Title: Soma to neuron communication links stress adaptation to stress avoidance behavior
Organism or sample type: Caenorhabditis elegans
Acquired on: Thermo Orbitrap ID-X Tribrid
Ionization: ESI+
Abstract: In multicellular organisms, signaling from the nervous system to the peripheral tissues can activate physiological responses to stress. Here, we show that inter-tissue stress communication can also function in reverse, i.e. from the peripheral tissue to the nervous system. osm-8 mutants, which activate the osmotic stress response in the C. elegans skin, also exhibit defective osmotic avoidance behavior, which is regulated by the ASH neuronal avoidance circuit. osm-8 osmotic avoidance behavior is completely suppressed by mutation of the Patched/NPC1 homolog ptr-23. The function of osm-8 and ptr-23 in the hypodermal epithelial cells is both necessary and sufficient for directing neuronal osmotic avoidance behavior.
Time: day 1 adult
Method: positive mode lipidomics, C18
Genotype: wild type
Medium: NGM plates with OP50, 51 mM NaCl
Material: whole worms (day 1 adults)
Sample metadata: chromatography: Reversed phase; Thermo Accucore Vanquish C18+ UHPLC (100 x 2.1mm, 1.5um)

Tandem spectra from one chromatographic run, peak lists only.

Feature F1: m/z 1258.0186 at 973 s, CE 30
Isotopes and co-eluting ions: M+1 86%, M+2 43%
153.8323 (14), 162.1822 (14), 238.8357 (15), 273.8231 (15), 489.9662 (17), 665.5117 (100)

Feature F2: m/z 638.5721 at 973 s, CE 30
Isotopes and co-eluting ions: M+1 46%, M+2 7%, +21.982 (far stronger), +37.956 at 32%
88.1117 (87), 88.9062 (76), 237.0336 (72), 237.2225 (99), 277.9418 (68), 353.2679 (100), 381.0784 (83)

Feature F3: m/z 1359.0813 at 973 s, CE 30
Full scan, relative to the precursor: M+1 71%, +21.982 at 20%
143.5000 (76), 178.7365 (81), 236.4604 (81), 407.7916 (83), 1074.5186 (100)

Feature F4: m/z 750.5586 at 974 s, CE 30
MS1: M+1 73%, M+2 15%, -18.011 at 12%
88.1119 (100), 351.7223 (3), 463.3396 (4)

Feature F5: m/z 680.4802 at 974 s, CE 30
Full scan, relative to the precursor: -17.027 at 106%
99.0318 (87), 102.0872 (81), 272.9471 (100), 593.6666 (96), 660.5439 (90)

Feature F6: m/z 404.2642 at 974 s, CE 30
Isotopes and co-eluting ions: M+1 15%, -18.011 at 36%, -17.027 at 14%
88.1121 (100), 124.0169 (47), 126.9818 (39), 294.9266 (51)

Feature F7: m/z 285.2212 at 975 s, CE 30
73.7765 (90), 74.1619 (100), 124.6189 (99), 161.5878 (83)

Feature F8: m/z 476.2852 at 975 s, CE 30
59.0603 (100), 76.7246 (61), 102.7757 (66), 109.8943 (64), 275.8073 (60)

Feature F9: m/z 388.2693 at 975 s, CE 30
59.0603 (39), 88.1120 (100), 95.0620 (27), 169.0852 (33)

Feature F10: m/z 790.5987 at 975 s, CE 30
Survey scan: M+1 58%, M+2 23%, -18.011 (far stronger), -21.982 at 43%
91.0542 (3), 95.0855 (10), 119.0850 (3), 170.0583 (5), 184.0731 (100), 187.1320 (8), 201.1642 (5), 471.3471 (4), 603.5945 (4), 621.5983 (4)

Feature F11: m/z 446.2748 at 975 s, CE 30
88.1120 (100), 102.5863 (27), 130.2865 (31), 188.3463 (30), 341.8168 (37)

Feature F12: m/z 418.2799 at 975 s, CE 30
59.0607 (48), 65.9464 (48), 88.1121 (100), 97.0643 (61), 358.1705 (44)

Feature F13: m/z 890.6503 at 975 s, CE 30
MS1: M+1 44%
95.0857 (74), 107.0854 (52), 109.1014 (49), 135.1170 (52), 149.1329 (60), 184.0745 (100), 233.8361 (43), 555.2584 (50), 684.9986 (42), 809.8831 (38)

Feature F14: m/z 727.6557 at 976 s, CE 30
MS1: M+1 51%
115.1132 (40), 127.9278 (44), 271.3327 (55), 278.9962 (45), 337.2735 (64), 559.1899 (100)

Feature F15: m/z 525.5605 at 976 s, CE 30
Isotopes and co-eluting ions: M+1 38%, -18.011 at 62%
69.0700 (36), 71.0852 (42), 83.0853 (48), 85.1008 (49), 89.0596 (85), 97.1012 (85), 133.0859 (100), 177.1126 (38), 190.8594 (35)

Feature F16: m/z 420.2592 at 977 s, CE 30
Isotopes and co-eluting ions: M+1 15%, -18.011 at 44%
68.9097 (84), 97.0651 (85), 140.9229 (88), 182.8882 (95), 262.9879 (100)

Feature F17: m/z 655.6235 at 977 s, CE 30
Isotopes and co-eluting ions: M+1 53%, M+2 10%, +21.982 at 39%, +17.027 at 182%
83.0853 (60), 85.1008 (68), 97.1011 (83), 111.1164 (60), 172.7954 (47), 268.2621 (73), 463.8600 (55), 499.7974 (53), 638.6085 (100)

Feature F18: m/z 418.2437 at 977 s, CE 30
52.5736 (38), 59.0605 (67), 88.1121 (100), 324.7801 (46)

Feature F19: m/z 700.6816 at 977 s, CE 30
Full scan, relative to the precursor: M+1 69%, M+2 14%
98.8407 (96), 144.5961 (100), 475.6416 (95)

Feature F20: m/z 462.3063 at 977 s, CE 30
59.0601 (97), 88.1118 (100), 102.1274 (75), 182.0101 (54)

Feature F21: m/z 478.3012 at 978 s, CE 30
85.7045 (6), 88.1119 (100), 97.0646 (9), 363.5128 (8), 457.0684 (7)

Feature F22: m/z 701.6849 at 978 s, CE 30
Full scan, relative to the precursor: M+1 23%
89.0595 (100), 121.0839 (42), 130.9377 (45), 133.0856 (82), 212.0751 (48), 403.2831 (69), 517.4059 (43), 598.4403 (55)

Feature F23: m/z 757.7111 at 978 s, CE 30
83.0855 (38), 85.1016 (33), 88.1119 (84), 97.1012 (49), 164.0086 (41), 170.0587 (34), 450.6570 (36), 603.5729 (78), 616.5699 (100), 617.5532 (62)

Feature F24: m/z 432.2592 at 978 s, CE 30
88.1120 (100), 99.0440 (38), 159.0659 (34), 205.2335 (27), 290.7036 (31)

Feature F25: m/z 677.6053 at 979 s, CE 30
101.0669 (19), 197.0813 (22), 387.7643 (19), 395.6720 (19), 566.8305 (20), 677.6036 (100)

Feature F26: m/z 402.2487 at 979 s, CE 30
60.0613 (57), 72.0759 (44), 88.1118 (100), 99.0306 (48), 102.1276 (79), 359.1477 (48)

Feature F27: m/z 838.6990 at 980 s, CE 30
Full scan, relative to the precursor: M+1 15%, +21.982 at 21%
104.1071 (1), 124.9997 (3), 184.0425 (2), 184.0731 (100), 185.0766 (34), 186.0773 (21), 187.0825 (2), 209.9919 (2), 729.4303 (1)

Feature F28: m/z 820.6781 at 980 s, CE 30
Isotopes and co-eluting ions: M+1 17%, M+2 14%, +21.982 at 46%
102.1271 (13), 164.0396 (13), 184.0734 (43), 232.0734 (100), 269.2697 (18), 287.2779 (13), 422.0425 (13), 639.6187 (19), 640.6174 (51), 761.5421 (15)

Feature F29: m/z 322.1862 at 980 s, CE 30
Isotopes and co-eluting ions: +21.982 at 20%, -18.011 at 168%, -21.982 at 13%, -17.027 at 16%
62.8677 (85), 63.0672 (100), 67.5364 (95), 89.0835 (94), 146.3831 (97), 153.9265 (90)

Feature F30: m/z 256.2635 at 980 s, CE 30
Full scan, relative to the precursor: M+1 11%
50.6746 (15), 58.2907 (14), 62.2447 (14), 76.2101 (14), 93.6168 (15), 107.8964 (14), 194.0099 (20), 226.4868 (13), 256.2638 (100)

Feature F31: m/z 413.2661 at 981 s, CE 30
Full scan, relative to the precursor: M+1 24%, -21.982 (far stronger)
51.0285 (18), 52.4618 (22), 64.4008 (22), 155.5410 (19), 301.1398 (37), 413.2693 (100)

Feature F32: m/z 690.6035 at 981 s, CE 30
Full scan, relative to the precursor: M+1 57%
85.5782 (79), 113.7018 (100), 130.1169 (91), 267.4265 (88), 307.7703 (83)

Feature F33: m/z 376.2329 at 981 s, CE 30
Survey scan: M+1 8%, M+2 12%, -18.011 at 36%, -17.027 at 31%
88.1121 (98), 97.0646 (100), 142.1646 (76), 365.6591 (80)

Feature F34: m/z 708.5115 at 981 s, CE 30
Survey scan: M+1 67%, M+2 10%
298.9744 (12), 337.6667 (13), 495.2660 (88), 551.3304 (100), 607.3945 (83), 608.4026 (15), 663.4515 (30)

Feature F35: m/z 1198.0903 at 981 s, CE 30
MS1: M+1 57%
349.2270 (20), 521.7847 (24), 610.5427 (100), 659.2068 (22)

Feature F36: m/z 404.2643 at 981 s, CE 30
50.6934 (83), 51.2044 (76), 54.5146 (80), 70.5442 (79), 78.4794 (100), 97.7850 (85), 225.5329 (80), 233.8457 (80), 288.4805 (91), 383.2290 (99)

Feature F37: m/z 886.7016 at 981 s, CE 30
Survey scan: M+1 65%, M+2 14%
179.8640 (3), 184.0733 (100), 485.1502 (3), 741.7341 (3), 828.6457 (9)

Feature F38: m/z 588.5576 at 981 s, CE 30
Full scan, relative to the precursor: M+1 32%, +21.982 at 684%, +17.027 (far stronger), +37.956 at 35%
106.9081 (40), 109.1010 (36), 299.2595 (100), 346.3339 (90), 424.3256 (36)

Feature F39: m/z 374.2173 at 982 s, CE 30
68.6966 (67), 88.1121 (100), 104.0213 (66), 122.5248 (59)

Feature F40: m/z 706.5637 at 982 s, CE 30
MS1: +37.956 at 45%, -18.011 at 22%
81.9400 (71), 148.9931 (69), 299.2561 (100), 551.3255 (85)

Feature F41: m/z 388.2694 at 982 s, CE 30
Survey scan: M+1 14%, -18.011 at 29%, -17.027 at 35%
62.4335 (44), 88.1121 (100), 112.9787 (39), 154.1024 (39)

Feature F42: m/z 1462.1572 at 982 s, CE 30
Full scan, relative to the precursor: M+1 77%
184.0731 (5), 308.2911 (4), 321.3157 (3), 577.5554 (100), 578.5614 (6), 603.4455 (2), 603.5714 (97), 604.5676 (10), 916.5890 (2), 1208.3783 (2)

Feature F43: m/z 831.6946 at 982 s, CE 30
88.1122 (6), 124.9995 (2), 184.0429 (2), 184.0731 (100), 185.0765 (26), 186.0778 (14), 195.2140 (2), 424.1867 (2), 603.5706 (8), 760.4914 (2)

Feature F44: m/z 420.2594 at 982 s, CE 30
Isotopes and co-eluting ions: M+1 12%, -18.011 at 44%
73.8835 (89), 91.6202 (100), 159.3343 (86), 270.8418 (86)

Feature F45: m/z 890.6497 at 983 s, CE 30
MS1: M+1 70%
95.0861 (37), 107.0853 (63), 109.1012 (42), 121.1013 (37), 137.1328 (42), 184.0726 (100), 399.2300 (37), 494.0196 (34)

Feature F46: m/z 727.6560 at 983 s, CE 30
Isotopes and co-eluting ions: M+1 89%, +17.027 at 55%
168.8161 (88), 200.0799 (97), 308.7982 (95), 691.4153 (100)

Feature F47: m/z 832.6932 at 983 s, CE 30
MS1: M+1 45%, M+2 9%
88.1121 (4), 164.0100 (3), 176.8262 (2), 184.0523 (4), 184.0733 (100), 185.0775 (7), 186.0786 (6), 355.0367 (2), 604.5760 (7), 774.6351 (6)

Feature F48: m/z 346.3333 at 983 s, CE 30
52.8801 (100), 62.7107 (97), 103.0405 (85), 165.0497 (91)

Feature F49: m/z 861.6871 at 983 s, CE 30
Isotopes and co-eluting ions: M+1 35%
162.9715 (3), 184.0731 (100), 185.0771 (10), 357.3273 (3), 803.6296 (8)

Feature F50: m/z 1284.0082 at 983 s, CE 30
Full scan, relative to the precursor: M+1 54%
162.0148 (85), 167.5254 (84), 629.7719 (93), 714.4731 (100)

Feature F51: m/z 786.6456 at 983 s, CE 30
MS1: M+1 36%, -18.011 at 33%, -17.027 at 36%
86.0964 (2), 125.0010 (2), 184.0733 (100), 236.1691 (1), 236.2376 (2), 250.2526 (5), 588.5786 (3), 645.5814 (5)

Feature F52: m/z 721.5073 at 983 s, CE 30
85.1012 (82), 86.1044 (37), 338.9087 (13), 524.4312 (14), 541.0796 (14), 549.4033 (13), 558.4589 (18), 578.5607 (40), 579.5612 (96), 580.5636 (100)

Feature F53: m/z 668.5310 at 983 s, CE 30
79.8562 (24), 101.6230 (25), 215.2565 (29), 221.2328 (26), 668.5290 (100)

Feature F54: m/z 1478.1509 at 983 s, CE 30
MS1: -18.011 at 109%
184.0735 (46), 282.7955 (24), 445.8623 (28), 577.5502 (48), 593.5387 (28), 619.5668 (100)

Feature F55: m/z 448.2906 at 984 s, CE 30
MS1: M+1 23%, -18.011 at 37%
52.7272 (35), 78.2780 (28), 88.1121 (100), 246.9394 (33)

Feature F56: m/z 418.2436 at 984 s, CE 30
53.4591 (64), 60.0804 (62), 88.1119 (100), 94.7922 (61), 144.6042 (55), 394.6154 (64)

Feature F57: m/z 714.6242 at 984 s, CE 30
101.1147 (36), 106.0832 (34), 113.0594 (100), 173.0806 (55), 394.8919 (35), 411.6760 (32)

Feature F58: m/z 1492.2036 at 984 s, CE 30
159.9567 (3), 184.0732 (100), 253.0770 (4), 774.6398 (12)

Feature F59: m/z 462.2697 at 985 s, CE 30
88.1118 (69), 102.1275 (100), 130.0716 (64), 332.1322 (81), 343.0797 (57)

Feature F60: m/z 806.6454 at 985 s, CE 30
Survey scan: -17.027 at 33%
86.0961 (4), 88.1124 (4), 104.1084 (3), 113.9216 (3), 184.0732 (100), 185.0767 (22), 186.0773 (18), 327.3288 (3), 578.5604 (9)

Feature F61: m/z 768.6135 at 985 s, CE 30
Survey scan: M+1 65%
95.0860 (34), 164.0631 (24), 184.0737 (27), 250.2532 (100), 298.6886 (24), 363.2916 (35), 365.3033 (59), 588.5657 (27), 605.5746 (34), 725.5394 (40)

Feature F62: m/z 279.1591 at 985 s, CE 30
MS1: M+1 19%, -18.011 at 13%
149.0231 (100)

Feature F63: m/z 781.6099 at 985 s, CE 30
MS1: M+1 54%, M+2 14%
118.1226 (97), 161.9439 (63), 184.0725 (100), 221.9778 (66), 268.1891 (54), 693.2522 (65)

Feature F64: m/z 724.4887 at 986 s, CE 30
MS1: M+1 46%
98.7988 (64), 163.1964 (50), 185.5963 (55), 511.2458 (100)

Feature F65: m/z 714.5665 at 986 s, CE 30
75.7148 (80), 82.5963 (93), 82.8206 (100), 113.0596 (100), 143.5022 (88), 183.2340 (89), 330.6048 (95)

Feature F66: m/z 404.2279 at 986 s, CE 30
51.9413 (34), 88.1124 (100), 272.2403 (34), 388.6717 (30)

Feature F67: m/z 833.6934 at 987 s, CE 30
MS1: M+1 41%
150.6136 (10), 157.6792 (11), 162.6722 (9), 184.0727 (100), 245.6278 (9), 727.4024 (10)

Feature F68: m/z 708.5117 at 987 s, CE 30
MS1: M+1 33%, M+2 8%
82.0191 (7), 150.8174 (7), 284.2048 (7), 439.2027 (17), 495.2650 (100), 522.8445 (7), 551.3293 (88), 607.3903 (61), 608.3998 (8), 663.4514 (40)

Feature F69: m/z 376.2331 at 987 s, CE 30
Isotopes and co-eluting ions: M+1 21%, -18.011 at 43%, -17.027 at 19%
59.0606 (35), 68.0007 (37), 88.1119 (100), 99.0439 (49), 139.8228 (36), 201.1918 (39)

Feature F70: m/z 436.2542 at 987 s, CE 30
65.7352 (8), 88.1124 (8), 122.6706 (9), 149.0230 (100), 167.0338 (19)

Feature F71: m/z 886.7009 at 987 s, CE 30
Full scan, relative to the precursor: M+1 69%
184.0738 (100), 231.9892 (24), 601.1151 (28), 693.0147 (29), 758.3423 (30)

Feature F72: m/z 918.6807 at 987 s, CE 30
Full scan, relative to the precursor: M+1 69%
109.1012 (100), 159.3185 (83), 185.0754 (74)

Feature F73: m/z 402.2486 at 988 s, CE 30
74.0963 (35), 88.1119 (100), 91.9335 (38), 102.1273 (55), 274.9862 (36)

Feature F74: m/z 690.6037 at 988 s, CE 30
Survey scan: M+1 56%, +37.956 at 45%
88.1118 (99), 100.6885 (74), 157.2974 (100), 577.1910 (82)

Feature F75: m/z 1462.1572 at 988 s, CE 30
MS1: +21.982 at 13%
184.0738 (24), 577.5582 (93), 603.5747 (100), 672.3381 (12)

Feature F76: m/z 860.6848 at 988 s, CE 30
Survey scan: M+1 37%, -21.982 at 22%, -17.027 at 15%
126.8286 (16), 184.0734 (100), 203.9947 (22), 218.8194 (21), 272.1019 (18), 313.2749 (20)

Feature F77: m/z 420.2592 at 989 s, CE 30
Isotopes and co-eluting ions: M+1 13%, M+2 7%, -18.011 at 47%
50.3753 (80), 51.2546 (77), 66.0890 (77), 67.5919 (92), 97.0646 (100), 137.2583 (82), 245.0820 (100)

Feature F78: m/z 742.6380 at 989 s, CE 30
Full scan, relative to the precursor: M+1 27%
97.1017 (32), 260.9018 (29), 337.2758 (100), 351.2897 (77), 392.2947 (41), 406.3093 (45), 422.3393 (39), 495.1754 (31)

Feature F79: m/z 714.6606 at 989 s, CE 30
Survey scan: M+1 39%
85.9702 (72), 122.0135 (82), 173.9130 (71), 240.8028 (100), 308.3611 (77), 365.7476 (89)

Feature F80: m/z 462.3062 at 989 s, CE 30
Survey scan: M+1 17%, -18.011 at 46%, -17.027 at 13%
59.0599 (53), 88.1119 (100), 97.0647 (62), 102.1273 (52), 151.8117 (46), 315.8874 (47), 392.3236 (49)

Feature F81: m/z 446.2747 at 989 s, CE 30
52.4508 (28), 88.1121 (100), 119.6818 (26), 179.2791 (26), 403.8687 (29)

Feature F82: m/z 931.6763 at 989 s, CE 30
190.8465 (94), 200.9429 (91), 235.0363 (100), 253.0066 (93), 279.9570 (88)

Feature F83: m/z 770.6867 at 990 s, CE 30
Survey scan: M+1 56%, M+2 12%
88.0755 (1), 88.1119 (100), 184.0729 (1), 238.2537 (2), 250.2528 (26), 251.2556 (1), 268.2642 (3), 572.5831 (1), 590.5858 (2), 752.6398 (1)

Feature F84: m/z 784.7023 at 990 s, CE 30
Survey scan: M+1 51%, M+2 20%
102.1275 (100), 184.0735 (6), 250.2537 (2), 312.7236 (2), 629.8603 (2)

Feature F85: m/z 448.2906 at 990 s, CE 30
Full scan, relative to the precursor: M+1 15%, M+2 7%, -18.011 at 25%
88.1123 (86), 97.0642 (100), 276.2251 (68), 319.9276 (67)

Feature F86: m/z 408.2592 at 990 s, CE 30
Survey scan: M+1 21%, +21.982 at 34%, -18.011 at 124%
56.7692 (71), 56.8261 (68), 91.4379 (76), 195.1213 (100), 211.0613 (73)

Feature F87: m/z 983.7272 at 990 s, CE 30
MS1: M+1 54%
123.0264 (25), 198.0533 (33), 268.2650 (44), 282.0746 (47), 300.0846 (42), 332.1966 (23), 666.6425 (100), 684.6522 (35), 956.7952 (22), 983.7164 (25)

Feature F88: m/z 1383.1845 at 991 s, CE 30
173.0804 (100), 237.0158 (21), 293.8788 (20), 494.8333 (19), 622.9550 (19), 1082.3464 (23)

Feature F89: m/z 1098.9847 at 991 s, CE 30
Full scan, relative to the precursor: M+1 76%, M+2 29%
128.0184 (3), 173.0805 (100), 408.0800 (3), 463.4543 (4), 682.4565 (4)

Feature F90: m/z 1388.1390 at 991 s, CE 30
335.9307 (7), 645.5387 (7), 675.1921 (5), 705.5654 (100), 706.5737 (10), 731.0665 (5), 1056.6086 (6)

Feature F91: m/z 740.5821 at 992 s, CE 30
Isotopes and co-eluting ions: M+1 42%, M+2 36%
107.0854 (76), 119.0857 (69), 135.0543 (52), 159.1032 (66), 191.9857 (64), 203.1811 (71), 379.6971 (57), 421.3300 (100)

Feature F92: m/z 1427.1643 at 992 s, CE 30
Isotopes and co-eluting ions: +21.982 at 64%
437.8813 (61), 603.5718 (100), 1053.4226 (75), 1340.7157 (82)

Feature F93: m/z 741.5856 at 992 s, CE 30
103.8284 (93), 108.5399 (100), 301.3654 (98), 352.0181 (93), 535.6490 (98)

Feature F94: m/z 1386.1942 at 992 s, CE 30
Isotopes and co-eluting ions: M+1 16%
318.1113 (100), 473.2394 (81), 937.1749 (96), 1173.7985 (99)

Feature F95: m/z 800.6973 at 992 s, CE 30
118.1224 (6), 184.0731 (100), 238.2530 (8), 250.2526 (43), 268.2628 (5), 370.3687 (3), 602.5868 (8), 604.6044 (3), 620.6002 (3), 659.5905 (4)

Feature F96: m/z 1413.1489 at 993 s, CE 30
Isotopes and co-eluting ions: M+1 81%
294.3151 (5), 307.3013 (8), 339.2891 (100), 340.2931 (6), 345.7449 (3), 392.2924 (25), 589.5632 (7), 1103.2416 (3)

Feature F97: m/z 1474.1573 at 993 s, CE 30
184.0731 (4), 307.3007 (11), 339.2889 (52), 392.2922 (13), 589.5596 (14), 590.5569 (4), 603.5712 (100), 604.5782 (8)

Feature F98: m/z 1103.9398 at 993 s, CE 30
123.5928 (5), 208.5844 (5), 475.6438 (5), 563.4633 (100), 564.4686 (7), 870.5783 (5)

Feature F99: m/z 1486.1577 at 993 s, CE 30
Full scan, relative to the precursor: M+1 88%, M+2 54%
281.7782 (4), 307.2998 (5), 339.2893 (100), 340.2895 (6), 392.2943 (12), 407.1707 (4), 418.3094 (11), 589.5557 (5), 615.5792 (6), 1256.4081 (4)

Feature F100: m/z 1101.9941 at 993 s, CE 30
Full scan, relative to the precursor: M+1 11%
173.0810 (100), 808.2989 (90)

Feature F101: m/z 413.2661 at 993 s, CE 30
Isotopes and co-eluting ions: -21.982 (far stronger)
121.9652 (43), 301.1405 (62), 413.2690 (100)

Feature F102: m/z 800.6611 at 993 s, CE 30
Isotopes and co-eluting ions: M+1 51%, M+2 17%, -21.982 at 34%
86.0964 (3), 184.0732 (100), 236.2378 (2), 238.2532 (5), 250.2527 (30), 268.2636 (2), 590.5902 (2), 602.5853 (7), 620.5967 (2), 659.5900 (4)

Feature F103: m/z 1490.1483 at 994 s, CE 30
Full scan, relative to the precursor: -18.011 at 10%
184.0731 (5), 265.2523 (4), 307.3002 (5), 308.2986 (3), 339.2892 (50), 340.2924 (16), 392.2935 (15), 619.5652 (100), 620.5695 (77), 621.5760 (3)

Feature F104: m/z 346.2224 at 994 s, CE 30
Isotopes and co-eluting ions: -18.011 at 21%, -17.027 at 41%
68.5737 (90), 92.5449 (100), 95.0855 (78), 120.0460 (89), 236.4292 (82), 269.6662 (86)

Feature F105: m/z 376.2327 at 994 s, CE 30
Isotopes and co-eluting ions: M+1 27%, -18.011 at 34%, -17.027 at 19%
53.9905 (79), 60.8921 (100), 178.9074 (86), 284.2269 (87)

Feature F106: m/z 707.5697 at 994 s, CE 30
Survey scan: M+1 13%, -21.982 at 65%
85.1007 (34), 128.9939 (24), 459.3368 (25), 495.2685 (88), 541.5583 (24), 551.3290 (100), 566.5637 (49), 567.5574 (40), 607.3905 (63), 663.4631 (31)

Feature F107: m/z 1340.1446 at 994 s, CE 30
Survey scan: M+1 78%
265.2503 (3), 281.8339 (3), 294.3143 (4), 307.2997 (7), 339.2893 (100), 340.2927 (7), 392.2930 (24), 551.4982 (3), 589.5596 (6), 1036.0018 (3)

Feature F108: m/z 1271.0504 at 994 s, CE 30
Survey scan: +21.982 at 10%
307.1667 (69), 339.2881 (100)

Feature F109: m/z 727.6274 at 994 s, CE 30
93.2730 (45), 93.8323 (46), 100.7468 (41), 118.1227 (100), 409.3263 (58), 436.1930 (44)

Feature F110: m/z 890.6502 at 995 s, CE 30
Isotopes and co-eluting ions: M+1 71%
95.0853 (100), 109.1016 (54), 135.1169 (70), 173.0440 (42), 297.3169 (44), 578.1388 (39)

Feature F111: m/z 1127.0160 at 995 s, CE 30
177.2270 (85), 210.2607 (90), 353.7079 (85), 469.2491 (83), 515.1069 (84), 525.1597 (95), 681.8205 (93), 699.1542 (91), 748.4928 (85), 796.0469 (100)

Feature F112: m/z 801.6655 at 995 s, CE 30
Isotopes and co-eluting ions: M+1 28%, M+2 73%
86.0964 (3), 104.1068 (1), 125.0001 (3), 184.0732 (100), 185.0761 (8), 250.2519 (7), 251.2573 (3), 603.5959 (2), 660.5952 (1), 801.6540 (1)

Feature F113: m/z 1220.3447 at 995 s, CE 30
149.0455 (21), 281.0516 (20), 285.0097 (36), 299.0620 (34), 341.0202 (35), 355.0699 (100), 356.0714 (32), 359.0291 (59), 360.0297 (19), 429.0878 (16)

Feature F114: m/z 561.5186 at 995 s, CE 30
113.0598 (30), 126.0536 (25), 222.2218 (36), 224.2385 (33), 231.1108 (24), 236.2383 (44), 238.2534 (100), 250.2504 (29), 487.6816 (23)

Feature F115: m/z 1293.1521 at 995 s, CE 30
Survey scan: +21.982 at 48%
134.9500 (84), 277.9738 (84), 304.0061 (84), 340.8595 (87), 399.1490 (88), 512.7293 (97), 839.2731 (84), 854.6174 (95), 1130.7189 (100), 1206.9401 (83)

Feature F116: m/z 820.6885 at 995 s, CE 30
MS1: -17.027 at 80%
86.0964 (3), 104.1070 (1), 124.9999 (3), 184.0732 (100), 185.0765 (29), 185.0981 (1), 186.0775 (17), 187.0808 (2)

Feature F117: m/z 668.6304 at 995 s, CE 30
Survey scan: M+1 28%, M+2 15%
412.5453 (97), 568.4791 (98), 650.6133 (100)

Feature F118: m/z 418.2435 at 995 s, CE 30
55.2446 (100), 58.4064 (87), 61.8057 (83), 73.4128 (98), 157.0100 (96), 205.8097 (96), 349.2974 (83)
